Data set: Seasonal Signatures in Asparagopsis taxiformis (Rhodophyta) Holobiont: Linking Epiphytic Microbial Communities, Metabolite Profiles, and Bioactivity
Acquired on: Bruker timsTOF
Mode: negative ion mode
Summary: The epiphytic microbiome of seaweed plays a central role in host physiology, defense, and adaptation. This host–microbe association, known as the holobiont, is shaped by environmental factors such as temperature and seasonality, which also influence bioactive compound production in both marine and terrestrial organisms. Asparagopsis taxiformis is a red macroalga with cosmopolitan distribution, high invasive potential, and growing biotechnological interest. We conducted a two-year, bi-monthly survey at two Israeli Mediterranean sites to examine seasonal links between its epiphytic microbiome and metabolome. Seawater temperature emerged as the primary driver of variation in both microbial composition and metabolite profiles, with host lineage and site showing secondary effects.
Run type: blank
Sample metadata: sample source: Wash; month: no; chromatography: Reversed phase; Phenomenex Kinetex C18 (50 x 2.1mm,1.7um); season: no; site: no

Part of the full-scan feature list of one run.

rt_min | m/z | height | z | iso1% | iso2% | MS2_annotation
5.68 | 383.175 | 2.8e3 | - | - | - |
5.70 | 299.260 | 1.4e4 | 1 | 19 | - | C18H35O3-
5.73 | 365.164 | 2.1e4 | - | - | - |
5.73 | 313.275 | 9.4e3 | - | - | - |
5.73 | 419.152 | 5.5e3 | 1 | 31 | 55 |
5.73 | 251.202 | 3.1e3 | - | - | - |
5.75 | 445.143 | 1.5e3 | - | - | - |
5.78 | 255.233 | 9.0e4 | 1 | 16 | 2 |
5.78 | 469.237 | 3.9e3 | - | - | - |
5.78 | 447.257 | 2.2e3 | - | - | - |
5.80 | 239.202 | 2.6e4 | 1 | 19 | - |
5.80 | 487.204 | 2.0e3 | - | - | - |
5.83 | 325.257 | 1.6e3 | - | - | - |
5.86 | 429.247 | 8.2e3 | 1 | 37 | - |
5.86 | 443.142 | 5.8e3 | 1 | 42 | - |
5.86 | 489.269 | 3.9e3 | 1 | 34 | - |
5.86 | 327.180 | 2.1e3 | - | - | - |
5.89 | 205.160 | 3.1e5 | 1 | 15 | 1 |
5.89 | 691.287 | 3.1e3 | - | - | - |
5.89 | 489.194 | 2.0e3 | - | - | - |
5.89 | 221.155 | 1.6e3 | - | - | - |
5.89 | 479.118 | 1.6e3 | - | - | - |
5.91 | 227.202 | 2.3e5 | 1 | 15 | - |
5.91 | 277.218 | 3.5e3 | - | - | - |
5.94 | 369.281 | 2.8e3 | - | - | - |
5.94 | 345.283 | 2.8e3 | - | - | - |
5.94 | 327.273 | 2.3e3 | - | - | - |
5.94 | 680.620 | 1.5e3 | - | - | - |
5.97 | 284.260 | 5.0e3 | - | - | - |
5.99 | 484.306 | 1.0e4 | - | - | - |
5.99 | 690.284 | 1.0e4 | - | - | - |
5.99 | 423.027 | 1.6e3 | - | - | - |
6.05 | 281.249 | 2.6e4 | 1 | 21 | - |
6.05 | 465.224 | 5.1e3 | - | - | - |
6.05 | 343.268 | 5.1e3 | - | - | - |
6.05 | 403.288 | 2.6e3 | - | - | - |
6.05 | 678.277 | 1.6e3 | - | - | - |
6.08 | 253.218 | 4.0e5 | 1 | 18 | - |
6.08 | 583.512 | 5.1e3 | - | - | - |
6.08 | 716.597 | 1.7e3 | - | - | - |
6.08 | 357.319 | 1.7e3 | - | - | - |
6.12 | 658.277 | 4.2e3 | - | - | - |
6.12 | 365.219 | 2.6e3 | - | - | - |
6.12 | 476.275 | 2.6e3 | - | - | - |
6.12 | 172.843 | 1.9e3 | - | - | - |
6.12 | 489.191 | 1.8e3 | - | - | - |
6.15 | 305.198 | 8.0e4 | 1 | 23 | 8 |
6.15 | 182.989 | 4.8e3 | - | - | - |
6.15 | 672.293 | 4.6e3 | 1 | 37 | - |
6.15 | 351.203 | 4.1e3 | - | - | - |
6.15 | 640.303 | 2.4e3 | - | - | - |
6.15 | 313.294 | 2.2e3 | - | - | - |
6.18 | 353.306 | 5.0e4 | 1 | 24 | - |
6.18 | 700.324 | 2.5e4 | 1 | 32 | 7 |
6.18 | 449.294 | 1.1e4 | 1 | 41 | - |
6.18 | 516.288 | 5.2e3 | 1 | 31 | - |
6.18 | 547.422 | 3.0e3 | - | - | - |
6.18 | 496.282 | 2.0e3 | - | - | - |
6.21 | 241.217 | 2.5e5 | 1 | 17 | 2 |
6.21 | 686.308 | 2.9e4 | 1 | 33 | 5 |
6.21 | 269.249 | 1.4e4 | 1 | 22 | - |
6.21 | 467.231 | 1.1e4 | - | - | - |
6.21 | 327.291 | 1.1e4 | 1 | 28 | - |
6.21 | 223.028 | 9.1e3 | - | - | - |
6.21 | 433.332 | 4.9e3 | - | - | - |
6.21 | 571.512 | 4.9e3 | - | - | - |
6.21 | 676.276 | 4.6e3 | 1 | 36 | - |
6.21 | 521.220 | 4.4e3 | - | - | - |
6.21 | 680.318 | 3.9e3 | 1 | 36 | - |
6.21 | 410.266 | 3.7e3 | - | - | - |
6.21 | 666.302 | 1.9e3 | - | - | - |
6.21 | 715.609 | 1.7e3 | - | - | - |
6.21 | 136.892 | 1.7e3 | - | - | - |
6.24 | 240.079 | 2.5e3 | - | - | - |
6.24 | 377.295 | 1.9e3 | - | - | - |
6.24 | 425.185 | 1.7e3 | - | - | - |
6.24 | 435.297 | 1.6e3 | - | - | - |
6.24 | 476.386 | 1.6e3 | - | - | - |
6.27 | 408.268 | 4.6e4 | - | - | - |
6.27 | 341.306 | 8.8e3 | - | - | - |
6.27 | 312.291 | 7.5e3 | - | - | - |
6.27 | 116.973 | 2.8e3 | - | - | - |
6.27 | 216.833 | 2.7e3 | - | - | - |
6.27 | 283.264 | 2.4e3 | - | - | - |
6.27 | 411.170 | 2.3e3 | - | - | - |
6.27 | 509.261 | 2.2e3 | - | - | - |
6.27 | 535.352 | 1.8e3 | - | - | - |
6.27 | 471.273 | 1.6e3 | - | - | - |
6.27 | 236.106 | 1.5e3 | - | - | - |
6.30 | 279.233 | 5.5e4 | 1 | 20 | - |
6.30 | 117.929 | 5.4e3 | - | - | - |
6.30 | 468.233 | 4.0e3 | - | - | - |
6.30 | 551.363 | 2.8e3 | 1 | 46 | - |
6.30 | 704.299 | 2.6e3 | - | - | - |
6.30 | 218.831 | 1.9e3 | - | - | - |
6.30 | 465.308 | 1.8e3 | - | - | - |
6.30 | 470.261 | 1.5e3 | - | - | - |
6.33 | 329.288 | 9.4e4 | 1 | 26 | 5 |
6.33 | 389.309 | 8.3e4 | 1 | 28 | 6 |
6.33 | 116.929 | 4.5e4 | - | - | - |
6.33 | 453.271 | 2.5e4 | 1 | 32 | 11 |
6.33 | 351.291 | 2.2e4 | 1 | 27 | - |
6.33 | 112.986 | 1.6e4 | - | - | - |
6.33 | 718.315 | 9.3e3 | 1 | 34 | - |
6.33 | 687.578 | 8.6e3 | 1 | 61 | - |
6.33 | 701.593 | 7.7e3 | 1 | 58 | 25 |
6.33 | 641.573 | 5.1e3 | 1 | 54 | - |
6.33 | 447.238 | 4.3e3 | - | - | - |
6.33 | 451.292 | 2.9e3 | - | - | - |
6.33 | 653.459 | 2.9e3 | - | - | - |
6.33 | 523.217 | 2.6e3 | - | - | - |
6.33 | 785.669 | 2.1e3 | - | - | - |
6.33 | 367.358 | 2.0e3 | - | - | - |
6.33 | 522.221 | 1.7e3 | - | - | - |
6.33 | 417.340 | 1.6e3 | - | - | - |
6.33 | 915.597 | 1.6e3 | - | - | - |
6.35 | 407.265 | 1.5e5 | - | - | - |
6.35 | 443.242 | 8.6e4 | 1 | 30 | 42 |
6.35 | 126.905 | 7.0e4 | - | - | - |
6.35 | 473.385 | 4.2e4 | 1 | 39 | 12 |
6.35 | 519.391 | 3.8e4 | 1 | 36 | 13 |
6.35 | 467.287 | 3.8e4 | 1 | 33 | 12 |
6.35 | 509.362 | 3.0e4 | 1 | 37 | 44 |
6.35 | 375.294 | 2.5e4 | 1 | 29 | - |
6.35 | 533.406 | 2.1e4 | 1 | 40 | 16 |
6.35 | 617.482 | 9.5e3 | 1 | 54 | 24 |
6.35 | 677.549 | 7.3e3 | - | - | - |
6.35 | 405.286 | 4.8e3 | - | - | - |
6.35 | 134.895 | 4.4e3 | - | - | - |
6.35 | 441.263 | 4.0e3 | - | - | - |
6.35 | 529.462 | 3.8e3 | 1 | 46 | - |
6.35 | 579.357 | 3.0e3 | - | - | - |
6.35 | 593.374 | 2.7e3 | 1 | 51 | - |
6.35 | 299.044 | 1.8e3 | - | - | - |
6.37 | 267.233 | 6.7e4 | 1 | 18 | - |
6.37 | 409.265 | 1.5e4 | - | - | - |
6.37 | 239.078 | 1.2e4 | - | - | - |
6.37 | 587.339 | 8.2e3 | 1 | 42 | 44 |
6.37 | 679.548 | 3.9e3 | 1 | 49 | - |
6.37 | 100.934 | 2.0e3 | - | - | - |
6.37 | 475.253 | 1.9e3 | - | - | - |
6.37 | 611.329 | 1.9e3 | - | - | - |
6.37 | 487.195 | 1.7e3 | - | - | - |
6.37 | 655.457 | 1.5e3 | - | - | - |
6.39 | 533.352 | 8.2e3 | 1 | 43 | - |
6.39 | 341.270 | 4.1e3 | - | - | - |
6.39 | 689.579 | 2.5e3 | - | - | - |
6.39 | 835.557 | 2.0e3 | - | - | - |
6.43 | 127.001 | 2.0e3 | - | - | - |
6.43 | 221.067 | 1.9e3 | - | - | - |
6.45 | 678.552 | 3.8e3 | - | - | - |
6.45 | 365.265 | 2.0e3 | - | - | - |
6.45 | 654.460 | 1.6e3 | - | - | - |
6.47 | 154.947 | 3.4e3 | - | - | - |
6.47 | 305.249 | 2.1e3 | - | - | - |
6.49 | 355.323 | 1.8e3 | - | - | - |
6.51 | 695.312 | 2.6e3 | - | - | - |
6.55 | 255.233 | 1.7e6 | 1 | 17 | 2 |
6.55 | 585.528 | 2.2e4 | 1 | 37 | 12 |
6.55 | 313.192 | 5.3e3 | - | - | - |
6.55 | 323.221 | 5.1e3 | - | - | - |
6.55 | 337.236 | 4.5e3 | - | - | - |
6.55 | 663.505 | 3.2e3 | - | - | - |
6.55 | 729.625 | 3.1e3 | - | - | - |
6.55 | 373.203 | 2.9e3 | - | - | - |
6.55 | 176.950 | 1.6e3 | - | - | - |
6.55 | 379.208 | 1.6e3 | - | - | - |
6.56 | 295.226 | 6.6e3 | - | - | - |
6.56 | 295.265 | 5.7e3 | - | - | - |
6.58 | 236.916 | 9.4e3 | - | - | - |
6.58 | 411.257 | 3.4e3 | - | - | - |
6.58 | 238.912 | 3.3e3 | - | - | - |
6.58 | 118.927 | 1.9e3 | - | - | - |
6.60 | 172.958 | 3.6e3 | - | - | - |
6.60 | 525.211 | 3.3e3 | 1 | 36 | 65 |
6.60 | 471.224 | 2.3e3 | - | - | - |
6.60 | 466.226 | 1.9e3 | - | - | - |
6.66 | 134.973 | 2.9e3 | - | - | - |
6.66 | 487.204 | 1.8e3 | - | - | - |
6.69 | 429.214 | 1.9e3 | - | - | - |
6.71 | 281.249 | 5.8e4 | 1 | 20 | 3 |
6.71 | 535.212 | 2.1e3 | - | - | - |
6.71 | 261.060 | 1.6e3 | - | - | - |
6.73 | 156.955 | 1.8e3 | - | - | - |
6.75 | 248.896 | 1.5e3 | - | - | - |
6.77 | 180.926 | 2.2e3 | - | - | - |
6.79 | 286.891 | 3.5e3 | - | - | - |
6.81 | 246.898 | 4.2e3 | - | - | - |
6.81 | 120.949 | 1.8e3 | - | - | - |
6.83 | 352.863 | 4.7e3 | - | - | - |
6.83 | 458.828 | 2.4e3 | - | - | - |
6.83 | 288.888 | 1.6e3 | - | - | - |
6.85 | 118.952 | 3.8e3 | - | - | - |
6.85 | 475.178 | 1.8e3 | - | - | - |
6.88 | 392.858 | 3.1e3 | - | - | - |
6.90 | 269.249 | 7.4e3 | 1 | 23 | - |
6.90 | 114.934 | 3.1e3 | - | - | - |
6.93 | 474.848 | 1.9e3 | - | - | - |
6.93 | 450.834 | 1.5e3 | - | - | - |
6.95 | 194.906 | 1.2e4 | - | - | - |
